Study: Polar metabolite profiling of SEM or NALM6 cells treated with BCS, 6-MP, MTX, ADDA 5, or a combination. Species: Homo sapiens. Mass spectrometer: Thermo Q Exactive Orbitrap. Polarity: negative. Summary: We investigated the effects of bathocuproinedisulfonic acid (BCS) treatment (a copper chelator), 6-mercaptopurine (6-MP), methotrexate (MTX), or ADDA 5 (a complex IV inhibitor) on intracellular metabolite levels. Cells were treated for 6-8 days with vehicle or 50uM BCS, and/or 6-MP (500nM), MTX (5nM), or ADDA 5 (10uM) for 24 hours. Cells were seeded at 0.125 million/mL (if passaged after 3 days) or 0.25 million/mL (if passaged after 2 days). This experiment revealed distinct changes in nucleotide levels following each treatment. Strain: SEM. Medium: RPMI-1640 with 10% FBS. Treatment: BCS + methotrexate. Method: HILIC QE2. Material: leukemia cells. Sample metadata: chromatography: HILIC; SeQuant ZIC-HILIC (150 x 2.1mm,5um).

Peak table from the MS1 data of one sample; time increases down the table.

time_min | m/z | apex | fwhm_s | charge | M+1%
11.95 | 270.992 | 1.6e5 | 21 | - | -
11.95 | 215.057 | 1.6e5 | 18 | - | -
11.98 | 88.991 | 5.6e5 | 12 | - | -
11.98 | 221.939 | 5.2e5 | 15 | - | -
11.98 | 154.949 | 5.0e5 | 15 | - | -
11.98 | 299.917 | 5.0e5 | 12 | 1 | 30
11.98 | 292.068 | 4.5e5 | 47 | 1 | 13
11.98 | 89.010 | 3.9e5 | 9 | - | -
11.98 | 204.981 | 3.7e5 | 15 | - | -
11.98 | 304.012 | 2.6e5 | 13 | - | -
11.98 | 365.056 | 2.1e5 | 13 | 1 | 22
11.98 | 321.008 | 1.9e5 | 19 | - | -
11.98 | 199.009 | 1.9e5 | 66 | - | -
12.00 | 149.956 | 3.9e5 | 15 | - | -
12.00 | 263.052 | 2.9e5 | 13 | - | -
12.00 | 376.895 | 1.9e5 | 13 | 1 | 9
12.00 | 165.034 | 1.7e5 | 6 | - | -
12.03 | 364.053 | 1.3e6 | 16 | - | -
12.03 | 219.063 | 4.3e5 | 13 | - | -
12.03 | 110.971 | 3.9e5 | 19 | - | -
12.03 | 588.077 | 3.8e5 | 12 | - | -
12.03 | 452.083 | 1.6e5 | 11 | - | -
12.05 | 276.073 | 1.5e5 | 27 | - | -
12.08 | 210.973 | 2.4e5 | 16 | - | -
12.10 | 309.047 | 2.4e5 | 21 | - | -
12.10 | 307.030 | 1.6e5 | 18 | - | -
12.12 | 288.950 | 1.5e5 | 14 | - | -
12.13 | 261.073 | 1.7e5 | 14 | - | -
12.20 | 594.927 | 1.9e5 | 13 | - | -
12.20 | 320.063 | 5.3e5 | 19 | 1 | 17
12.20 | 231.015 | 3.2e5 | 14 | - | -
12.20 | 118.943 | 2.7e5 | 38 | - | -
12.22 | 235.010 | 8.1e5 | 15 | - | -
12.22 | 443.027 | 2.3e5 | 13 | - | -
12.23 | 78.959 | 1.9e5 | 6 | - | -
12.23 | 302.967 | 1.5e5 | 12 | - | -
12.23 | 231.052 | 1.5e5 | 15 | - | -
12.25 | 504.931 | 1.3e6 | 16 | - | -
12.25 | 460.052 | 6.9e5 | 13 | - | -
12.25 | 251.962 | 6.8e5 | 15 | 2 | 24
